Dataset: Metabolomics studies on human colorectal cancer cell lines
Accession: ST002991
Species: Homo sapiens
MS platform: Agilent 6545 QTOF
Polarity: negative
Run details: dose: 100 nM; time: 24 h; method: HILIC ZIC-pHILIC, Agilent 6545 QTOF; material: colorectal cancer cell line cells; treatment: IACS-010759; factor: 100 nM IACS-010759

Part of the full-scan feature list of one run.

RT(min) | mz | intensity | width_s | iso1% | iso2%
9.42 | 399.057 | 4.5e3 | 27 | - | -
9.42 | 385.072 | 2.6e3 | 30 | - | -
9.42 | 399.080 | 2.1e3 | 28 | - | -
9.43 | 226.089 | 5.4e3 | 24 | - | -
9.43 | 444.996 | 4.4e3 | 42 | - | -
9.43 | 401.056 | 3.8e3 | 30 | - | -
9.43 | 558.310 | 3.3e3 | 35 | - | -
9.44 | 244.099 | 7.9e3 | 31 | - | -
9.44 | 530.278 | 5.9e3 | 32 | - | -
9.44 | 303.080 | 3.2e3 | 25 | - | -
9.44 | 548.177 | 3.0e3 | 18 | - | -
9.44 | 467.183 | 2.6e3 | 18 | - | -
9.44 | 138.000 | 2.5e3 | 15 | - | -
9.44 | 189.037 | 2.4e3 | 5 | - | -
9.45 | 560.899 | 8.5e3 | 17 | - | -
9.45 | 392.091 | 6.5e3 | 45 | - | -
9.45 | 530.304 | 2.8e3 | 11 | - | -
9.45 | 516.264 | 2.5e3 | 31 | - | -
9.45 | 250.977 | 2.3e3 | 7 | - | -
9.47 | 544.294 | 5.6e3 | 32 | - | -
9.47 | 456.235 | 5.0e3 | 42 | 42 | -
9.47 | 494.993 | 3.3e3 | 7 | - | -
9.47 | 256.059 | 2.5e3 | 30 | - | -
9.48 | 86.012 | 9.8e3 | 403 | - | -
9.49 | 344.999 | 4.8e3 | 160 | - | -
9.49 | 164.035 | 2.8e3 | 115 | - | -
9.49 | 309.112 | 2.7e3 | 17 | - | -
9.49 | 344.053 | 2.7e3 | 18 | - | -
9.50 | 326.051 | 2.3e3 | 10 | - | -
9.51 | 66.010 | 6.4e3 | 51 | - | -
9.51 | 544.991 | 3.3e3 | 3 | - | -
9.51 | 226.108 | 2.8e3 | 33 | - | -
9.52 | 392.067 | 1.0e4 | 41 | 24 | -
9.52 | 352.098 | 1.0e4 | 14 | - | -
9.52 | 304.065 | 3.0e3 | 31 | - | -
9.52 | 456.260 | 2.4e3 | 6 | - | -
9.54 | 418.077 | 7.9e3 | 481 | - | -
9.57 | 252.034 | 7.0e3 | 211 | - | -
9.57 | 282.122 | 3.4e3 | 3 | - | -
9.58 | 471.966 | 2.8e3 | 13 | - | -
9.59 | 331.001 | 2.5e3 | 11 | - | -
9.60 | 247.452 | 3.4e3 | 5 | - | -
9.60 | 581.964 | 2.1e3 | 7 | - | -
9.65 | 164.018 | 7.5e3 | 13 | - | -
9.66 | 581.958 | 2.5e3 | 116 | - | -
9.66 | 282.123 | 2.2e3 | 11 | - | -
9.67 | 399.059 | 3.3e3 | 9 | - | -
9.67 | 436.111 | 3.2e3 | 9 | - | -
9.67 | 530.304 | 2.2e3 | 8 | - | -
9.68 | 188.052 | 3.0e3 | 57 | - | -
9.68 | 165.002 | 2.1e3 | 19 | - | -
9.69 | 389.077 | 2.6e3 | 106 | - | -
9.69 | 603.987 | 2.5e3 | 3 | - | -
9.70 | 416.112 | 4.3e3 | 8 | - | -
9.70 | 302.064 | 3.9e3 | 16 | - | -
9.71 | 82.966 | 1.0e4 | 21 | - | -
9.71 | 471.968 | 2.3e3 | 5 | - | -
9.72 | 120.053 | 5.2e3 | 7 | - | -
9.72 | 84.963 | 3.3e3 | 22 | - | -
9.72 | 180.037 | 2.2e3 | 19 | - | -
9.74 | 84.952 | 6.5e3 | 20 | - | -
9.74 | 247.458 | 3.3e3 | 5 | - | -
9.76 | 418.099 | 4.5e3 | 7 | - | -
9.77 | 444.996 | 3.7e3 | 9 | - | -
9.77 | 189.032 | 2.8e3 | 6 | - | -
9.77 | 138.018 | 2.1e3 | 19 | - | -
9.78 | 494.994 | 3.0e3 | 12 | - | -
9.83 | 416.112 | 4.9e3 | 7 | - | -
9.84 | 189.036 | 2.1e3 | 4 | - | -
9.88 | 164.034 | 3.6e3 | 23 | - | -
9.89 | 373.104 | 2.2e3 | 28 | - | -
9.90 | 189.032 | 3.4e3 | 10 | - | -
9.93 | 322.098 | 3.9e3 | 6 | - | -
9.93 | 240.159 | 2.3e3 | 7 | - | -
9.94 | 130.064 | 4.3e3 | 30 | - | -
9.96 | 394.998 | 4.7e3 | 42 | - | -
9.96 | 436.110 | 3.2e3 | 19 | - | -
9.96 | 411.090 | 2.3e3 | 12 | - | -
9.97 | 418.098 | 4.4e3 | 9 | - | -
9.97 | 353.100 | 2.6e3 | 40 | - | -
9.97 | 191.017 | 2.1e3 | 40 | - | -
9.99 | 130.051 | 8.6e3 | 26 | - | -
9.99 | 416.111 | 4.1e3 | 3 | - | -
10.01 | 255.252 | 2.3e3 | 49 | - | -
10.03 | 325.205 | 5.1e3 | 62 | - | -
10.03 | 339.221 | 2.7e3 | 59 | - | -
10.04 | 283.283 | 2.2e3 | 73 | - | -
10.05 | 560.899 | 8.3e3 | 16 | - | -
10.05 | 216.087 | 3.9e3 | 32 | - | -
10.05 | 189.035 | 2.3e3 | 6 | - | -
10.07 | 373.083 | 3.2e3 | 139 | - | -
10.10 | 166.033 | 9.1e3 | 26 | - | -
10.10 | 331.001 | 2.9e3 | 29 | - | -
10.14 | 182.054 | 5.1e3 | 24 | - | -
10.15 | 247.453 | 3.3e3 | 6 | - | -
10.15 | 96.978 | 2.6e3 | 76 | - | -
10.15 | 227.092 | 2.5e3 | 71 | - | -
10.16 | 190.088 | 1.0e4 | 26 | - | -
10.16 | 120.053 | 5.1e3 | 30 | - | -
10.16 | 135.045 | 3.0e3 | 28 | - | -
10.16 | 293.197 | 2.5e3 | 108 | - | -
10.16 | 434.122 | 2.1e3 | 14 | - | -
10.18 | 216.106 | 2.5e3 | 18 | - | -
10.21 | 444.995 | 3.1e3 | 8 | - | -
10.24 | 79.958 | 3.3e3 | 20 | - | -
10.24 | 342.027 | 2.5e3 | 11 | - | -
10.27 | 560.900 | 8.5e3 | 16 | - | -
10.28 | 416.112 | 4.1e3 | 5 | - | -
10.28 | 353.100 | 2.9e3 | 16 | - | -
10.28 | 381.003 | 2.6e3 | 50 | - | -
10.29 | 388.968 | 2.3e3 | 143 | - | -
10.30 | 180.034 | 4.1e3 | 30 | - | -
10.30 | 235.007 | 3.8e3 | 263 | - | -
10.30 | 258.940 | 3.5e3 | 40 | - | -
10.32 | 172.061 | 4.7e3 | 24 | - | -
10.33 | 320.895 | 2.4e3 | 80 | - | -
10.33 | 250.977 | 2.4e3 | 38 | - | -
10.36 | 444.996 | 3.9e3 | 9 | - | -
10.36 | 196.028 | 3.0e3 | 27 | - | -
10.36 | 298.913 | 2.9e3 | 266 | - | -
10.36 | 138.000 | 2.7e3 | 7 | - | -
10.40 | 147.066 | 3.3e3 | 30 | - | -
10.40 | 331.000 | 2.9e3 | 3 | - | -
10.41 | 418.099 | 3.7e3 | 9 | - | -
10.42 | 411.090 | 2.4e3 | 27 | - | -
10.45 | 372.098 | 2.4e3 | 208 | - | -
10.46 | 173.109 | 4.5e3 | 30 | - | -
10.47 | 247.455 | 3.0e3 | 13 | - | -
10.48 | 173.093 | 8.2e3 | 30 | - | -
10.48 | 336.898 | 3.9e3 | 87 | - | -
10.50 | 562.900 | 3.8e3 | 4 | - | -
10.51 | 339.221 | 2.3e3 | 55 | - | -
10.54 | 231.004 | 4.8e3 | 137 | - | -
10.57 | 416.111 | 4.2e3 | 15 | - | -
10.57 | 444.996 | 3.5e3 | 15 | - | -
10.59 | 253.017 | 2.5e3 | 32 | - | -
10.59 | 391.093 | 2.4e3 | 52 | - | -
10.61 | 352.098 | 1.0e4 | 15 | - | -
10.61 | 258.940 | 3.1e3 | 75 | - | -
10.65 | 435.106 | 9.9e3 | 9 | - | -
10.65 | 411.089 | 2.4e3 | 24 | - | -
10.65 | 603.987 | 2.4e3 | 8 | - | -
10.66 | 344.041 | 2.9e3 | 78 | - | -
10.68 | 189.034 | 3.2e3 | 26 | - | -
10.68 | 171.013 | 3.1e3 | 116 | - | -
10.68 | 111.018 | 2.7e3 | 35 | - | -
10.72 | 494.994 | 3.4e3 | 14 | - | -
10.73 | 240.142 | 2.2e3 | 6 | - | -
10.74 | 342.025 | 3.9e3 | 62 | - | -
10.76 | 544.992 | 2.6e3 | 4 | - | -
10.77 | 161.064 | 3.9e3 | 26 | - | -
10.78 | 295.003 | 2.7e3 | 28 | - | -
10.80 | 245.918 | 2.6e3 | 144 | - | -
10.81 | 74.036 | 2.1e3 | 28 | - | -
10.82 | 116.035 | 6.1e3 | 26 | - | -
10.84 | 326.031 | 3.9e3 | 116 | - | -
10.85 | 189.042 | 2.3e3 | 5 | - | -
10.85 | 191.017 | 2.2e3 | 60 | - | -
10.86 | 98.025 | 3.2e3 | 22 | - | -
10.86 | 116.048 | 3.0e3 | 28 | - | -
10.87 | 594.991 | 2.1e3 | 8 | - | -
10.91 | 281.003 | 4.3e3 | 208 | - | -
10.91 | 204.082 | 2.7e3 | 18 | - | -
10.93 | 74.025 | 4.0e3 | 24 | - | -
10.94 | 270.995 | 8.1e3 | 26 | - | -
10.95 | 258.079 | 3.3e3 | 12 | - | -
10.95 | 103.056 | 2.6e3 | 25 | - | -
10.96 | 247.455 | 2.8e3 | 12 | - | -
10.98 | 289.005 | 5.1e3 | 28 | - | -
10.98 | 199.037 | 2.9e3 | 29 | - | -
10.98 | 297.155 | 2.4e3 | 5 | - | -
10.98 | 192.002 | 2.2e3 | 26 | - | -
10.99 | 560.900 | 8.2e3 | 23 | - | -
10.99 | 189.046 | 4.2e3 | 20 | - | -
10.99 | 331.001 | 3.0e3 | 50 | - | -
10.99 | 203.103 | 2.7e3 | 38 | - | -
10.99 | 339.038 | 2.6e3 | 20 | - | -
10.99 | 250.977 | 2.2e3 | 50 | - | -
11.00 | 338.058 | 6.0e3 | 30 | - | -
11.00 | 239.158 | 4.2e3 | 350 | - | -
11.00 | 133.031 | 2.2e3 | 24 | - | -
11.00 | 91.029 | 2.2e3 | 16 | - | -
11.01 | 147.060 | 5.4e3 | 24 | - | -
11.01 | 87.009 | 3.1e3 | 26 | - | -
11.02 | 147.045 | 1.0e4 | 26 | - | -
11.03 | 115.034 | 8.7e3 | 19 | - | -
11.03 | 445.980 | 2.6e3 | 14 | - | -
11.03 | 211.008 | 2.4e3 | 24 | - | -
11.03 | 391.122 | 2.3e3 | 28 | - | -
11.04 | 270.035 | 2.7e3 | 23 | - | -
11.04 | 603.986 | 2.5e3 | 7 | - | -
11.04 | 310.029 | 2.3e3 | 24 | - | -
11.05 | 351.154 | 1.1e4 | 24 | 27 | -
11.05 | 192.998 | 8.0e3 | 24 | - | -
11.05 | 193.014 | 3.8e3 | 25 | - | -
11.05 | 188.091 | 2.1e3 | 39 | - | -
11.07 | 288.986 | 9.3e3 | 26 | - | -
11.07 | 90.027 | 7.8e3 | 26 | - | -
11.07 | 120.053 | 5.4e3 | 37 | - | -
11.07 | 114.024 | 4.7e3 | 20 | - | -
11.07 | 445.981 | 2.6e3 | 18 | - | -
11.07 | 248.053 | 2.5e3 | 14 | - | -
11.07 | 114.037 | 2.4e3 | 20 | - | -
11.07 | 238.147 | 2.2e3 | 16 | - | -
11.08 | 269.979 | 5.2e3 | 25 | - | -
11.08 | 269.998 | 2.5e3 | 24 | - | -
11.09 | 494.994 | 3.6e3 | 11 | - | -
11.10 | 287.990 | 2.6e3 | 31 | - | -
11.12 | 204.064 | 5.7e3 | 28 | - | -
11.12 | 418.099 | 3.5e3 | 18 | - | -
11.12 | 297.153 | 2.5e3 | 26 | - | -
11.12 | 272.979 | 2.4e3 | 36 | - | -
11.13 | 221.012 | 6.9e3 | 16 | - | -
11.13 | 221.030 | 3.9e3 | 18 | - | -
11.13 | 373.083 | 3.3e3 | 13 | - | -
11.13 | 102.056 | 2.6e3 | 30 | - | -
11.13 | 204.081 | 2.5e3 | 14 | - | -
11.16 | 339.038 | 2.5e3 | 10 | - | -
11.17 | 189.076 | 4.4e3 | 24 | - | -
11.17 | 96.979 | 3.3e3 | 41 | - | -
11.17 | 189.093 | 2.2e3 | 28 | - | -
11.18 | 233.039 | 2.1e3 | 8 | - | -
11.19 | 594.991 | 2.1e3 | 5 | - | -
11.25 | 352.097 | 7.1e3 | 12 | - | -
11.25 | 394.998 | 5.3e3 | 49 | - | -
11.25 | 226.083 | 2.6e3 | 20 | - | -
11.29 | 325.205 | 2.7e3 | 51 | - | -
11.31 | 174.077 | 3.5e3 | 22 | - | -
11.33 | 435.106 | 6.4e3 | 36 | 27 | -
11.35 | 416.112 | 2.9e3 | 16 | - | -
11.35 | 295.003 | 2.6e3 | 45 | - | -
11.36 | 96.988 | 2.2e3 | 7 | - | -
11.37 | 247.453 | 3.0e3 | 11 | - | -
11.39 | 494.995 | 3.0e3 | 10 | - | -
11.39 | 544.993 | 2.6e3 | 6 | - | -
11.39 | 373.082 | 2.4e3 | 5 | - | -
11.40 | 233.039 | 2.6e3 | 23 | - | -
11.40 | 191.017 | 2.3e3 | 28 | - | -
11.42 | 138.001 | 2.4e3 | 26 | - | -
11.42 | 154.052 | 2.2e3 | 68 | - | -
11.45 | 352.098 | 5.2e3 | 7 | - | -
11.45 | 220.936 | 2.3e3 | 62 | - | -
11.46 | 120.053 | 4.0e3 | 5 | - | -
11.47 | 146.966 | 8.3e3 | 33 | - | -
11.47 | 146.980 | 3.9e3 | 37 | - | -
11.48 | 985.001 | 5.3e3 | 699 | - | -
11.48 | 313.952 | 2.2e3 | 30 | - | -
11.48 | 358.879 | 2.1e3 | 44 | - | -
11.49 | 235.972 | 3.4e3 | 38 | - | -
11.49 | 96.979 | 3.3e3 | 45 | - | -
11.52 | 562.899 | 4.0e3 | 9 | - | -
11.54 | 247.457 | 2.6e3 | 5 | - | -
11.55 | 313.930 | 3.8e3 | 26 | - | -
11.58 | 418.098 | 3.4e3 | 13 | - | -
11.60 | 320.895 | 2.5e3 | 39 | - | -
11.62 | 603.987 | 2.6e3 | 24 | - | -
11.70 | 120.053 | 5.1e3 | 5 | - | -
11.70 | 108.020 | 2.2e3 | 83 | - | -
11.72 | 304.052 | 2.3e3 | 17 | - | -
11.74 | 283.163 | 3.5e3 | 22 | - | -
11.74 | 215.064 | 2.4e3 | 24 | - | -
11.75 | 280.078 | 3.2e3 | 15 | - | -
11.78 | 161.060 | 2.9e3 | 23 | - | -
11.78 | 303.108 | 2.3e3 | 30 | - | -
11.79 | 560.900 | 7.7e3 | 13 | - | -
11.79 | 161.045 | 5.1e3 | 24 | - | -
11.79 | 218.086 | 4.8e3 | 22 | - | -
11.79 | 444.995 | 4.2e3 | 12 | - | -
11.82 | 213.013 | 8.0e3 | 22 | - | -
11.82 | 281.132 | 4.5e3 | 21 | - | -
11.82 | 189.076 | 2.4e3 | 28 | - | -
11.83 | 213.030 | 4.5e3 | 21 | - | -
11.83 | 135.104 | 3.0e3 | 20 | - | -
11.83 | 287.132 | 2.1e3 | 22 | - | -
11.84 | 255.981 | 2.5e3 | 27 | - | -
11.84 | 191.028 | 2.4e3 | 12 | - | -
11.85 | 250.976 | 2.1e3 | 38 | - | -
11.87 | 150.017 | 1.1e4 | 26 | 10 | -
11.87 | 281.111 | 8.3e3 | 22 | - | -
11.87 | 416.112 | 3.5e3 | 29 | - | -
11.88 | 344.999 | 4.3e3 | 101 | - | -
11.88 | 409.945 | 2.4e3 | 21 | - | -
11.89 | 176.056 | 6.4e3 | 22 | - | -
11.90 | 279.079 | 1.0e4 | 20 | 24 | -
11.90 | 267.160 | 2.8e3 | 83 | - | -
11.91 | 150.032 | 5.2e3 | 26 | - | -
11.91 | 488.962 | 2.7e3 | 110 | - | -
11.92 | 155.024 | 9.9e3 | 26 | - | -
11.92 | 111.032 | 9.4e3 | 25 | - | -
11.92 | 394.998 | 4.7e3 | 27 | - | -
11.92 | 1049.036 | 3.4e3 | 27 | - | -
11.94 | 190.031 | 5.7e3 | 577 | - | -
11.94 | 257.078 | 5.1e3 | 18 | - | -
11.94 | 257.097 | 2.9e3 | 18 | - | -
11.94 | 438.965 | 2.3e3 | 51 | - | -
11.94 | 138.001 | 2.2e3 | 6 | - | -
11.96 | 176.072 | 3.7e3 | 21 | - | -
11.99 | 212.017 | 2.4e3 | 24 | - | -
12.00 | 130.040 | 7.9e3 | 21 | - | -
12.00 | 197.958 | 2.1e3 | 138 | - | -
12.01 | 61.003 | 5.9e3 | 20 | - | -
12.02 | 331.001 | 2.9e3 | 30 | - | -
12.02 | 189.036 | 2.6e3 | 12 | - | -
12.02 | 144.975 | 2.5e3 | 25 | - | -
12.06 | 120.053 | 5.5e3 | 6 | - | -
12.06 | 224.023 | 2.8e3 | 28 | - | -
12.06 | 208.045 | 2.8e3 | 25 | - | -
12.06 | 160.098 | 2.5e3 | 16 | - | -
12.08 | 131.010 | 7.6e3 | 26 | - | -
12.08 | 379.977 | 2.4e3 | 29 | - | -
12.09 | 208.028 | 5.6e3 | 22 | - | -
12.09 | 444.996 | 3.9e3 | 32 | - | -
12.10 | 330.980 | 6.0e3 | 210 | - | -
12.10 | 131.024 | 3.8e3 | 24 | - | -
12.10 | 303.022 | 2.8e3 | 26 | - | -
12.10 | 311.188 | 2.7e3 | 33 | - | -
12.13 | 96.978 | 3.1e3 | 10 | - | -
12.14 | 173.056 | 6.5e3 | 22 | - | -
12.14 | 252.034 | 2.7e3 | 14 | - | -
12.16 | 232.926 | 3.6e3 | 7 | - | -
12.18 | 560.899 | 7.6e3 | 16 | - | -
12.18 | 603.988 | 3.0e3 | 11 | - | -
12.18 | 325.205 | 2.7e3 | 11 | - | -
12.19 | 132.923 | 5.6e3 | 142 | - | -
12.20 | 435.106 | 4.1e3 | 20 | 34 | -
12.20 | 258.940 | 2.8e3 | 52 | - | -
12.20 | 138.000 | 2.6e3 | 18 | - | -
12.22 | 352.098 | 6.8e3 | 36 | - | -
12.22 | 147.029 | 3.3e3 | 23 | - | -
12.22 | 191.017 | 2.3e3 | 85 | - | -
12.23 | 281.002 | 3.5e3 | 9 | - | -
12.24 | 173.075 | 4.3e3 | 22 | - | -
12.24 | 96.981 | 3.8e3 | 7 | - | -
12.24 | 544.991 | 2.6e3 | 13 | - | -
12.26 | 188.092 | 2.4e3 | 49 | - | -
12.27 | 416.112 | 3.3e3 | 25 | - | -
12.27 | 247.451 | 2.7e3 | 7 | - | -
12.28 | 188.074 | 2.7e3 | 18 | - | -
12.29 | 120.053 | 4.9e3 | 14 | - | -
12.31 | 96.990 | 2.5e3 | 14 | - | -
12.33 | 169.098 | 3.3e3 | 26 | - | -
12.33 | 331.001 | 2.8e3 | 29 | - | -
12.34 | 304.072 | 2.7e3 | 26 | - | -
12.36 | 189.032 | 2.9e3 | 18 | - | -
12.37 | 144.030 | 4.2e3 | 20 | - | -
12.37 | 247.167 | 2.1e3 | 7 | - | -
12.38 | 418.100 | 3.7e3 | 7 | - | -
12.38 | 651.310 | 2.2e3 | 15 | - | -
12.40 | 154.053 | 2.2e3 | 73 | - | -
12.41 | 293.197 | 2.4e3 | 46 | - | -
12.43 | 170.080 | 3.1e3 | 26 | - | -
12.44 | 283.164 | 4.5e3 | 23 | - | -
12.44 | 144.045 | 4.2e3 | 40 | - | -
12.44 | 178.071 | 2.7e3 | 18 | - | -
12.44 | 126.033 | 2.2e3 | 21 | - | -
12.45 | 131.105 | 7.4e3 | 23 | - | -
12.45 | 304.052 | 4.7e3 | 28 | 22 | -
12.45 | 373.083 | 3.4e3 | 49 | - | -
12.45 | 126.020 | 3.1e3 | 16 | - | -
12.45 | 247.165 | 2.4e3 | 18 | - | -
12.47 | 394.998 | 4.7e3 | 24 | - | -
12.47 | 116.071 | 3.5e3 | 16 | - | -
12.49 | 148.065 | 2.9e3 | 7 | - | -
12.50 | 154.037 | 4.2e3 | 172 | - | -
12.50 | 96.978 | 3.8e3 | 21 | - | -
12.51 | 72.046 | 9.5e3 | 21 | - | -
12.51 | 560.900 | 7.7e3 | 18 | - | -
12.51 | 72.056 | 5.1e3 | 20 | - | -
12.52 | 283.183 | 2.4e3 | 16 | - | -
12.53 | 231.041 | 3.0e3 | 13 | - | -
12.54 | 168.028 | 4.0e3 | 18 | - | -
12.54 | 147.029 | 2.7e3 | 5 | - | -
12.55 | 104.035 | 1.0e4 | 20 | - | -
12.55 | 84.057 | 7.8e3 | 19 | - | -
12.55 | 104.048 | 5.2e3 | 20 | - | -
12.56 | 320.031 | 6.7e3 | 26 | 27 | -
12.58 | 245.004 | 3.0e3 | 135 | - | -
12.58 | 168.044 | 2.3e3 | 25 | - | -
12.59 | 231.021 | 4.7e3 | 18 | - | -
12.60 | 315.079 | 2.1e3 | 18 | - | -
12.62 | 544.992 | 2.7e3 | 4 | - | -
12.62 | 173.098 | 2.4e3 | 24 | - | -
12.63 | 397.988 | 2.6e3 | 27 | - | -
12.64 | 147.029 | 3.1e3 | 6 | - | -
12.64 | 117.038 | 2.1e3 | 25 | - | -
12.64 | 295.002 | 2.1e3 | 39 | - | -
12.66 | 494.994 | 3.2e3 | 11 | - | -
12.67 | 120.053 | 5.3e3 | 28 | - | -
12.67 | 138.019 | 2.2e3 | 30 | - | -
12.68 | 173.081 | 4.4e3 | 28 | - | -
12.69 | 281.003 | 3.7e3 | 24 | - | -
12.69 | 373.083 | 3.0e3 | 145 | - | -
12.70 | 247.449 | 2.9e3 | 9 | - | -
12.72 | 301.120 | 2.9e3 | 14 | - | -
12.73 | 416.112 | 3.5e3 | 11 | - | -
12.76 | 418.099 | 3.9e3 | 5 | - | -
12.76 | 204.913 | 3.2e3 | 53 | - | -
12.78 | 124.991 | 8.9e3 | 20 | - | -
12.78 | 133.992 | 2.4e3 | 13 | - | -
12.79 | 188.052 | 3.9e3 | 101 | - | -
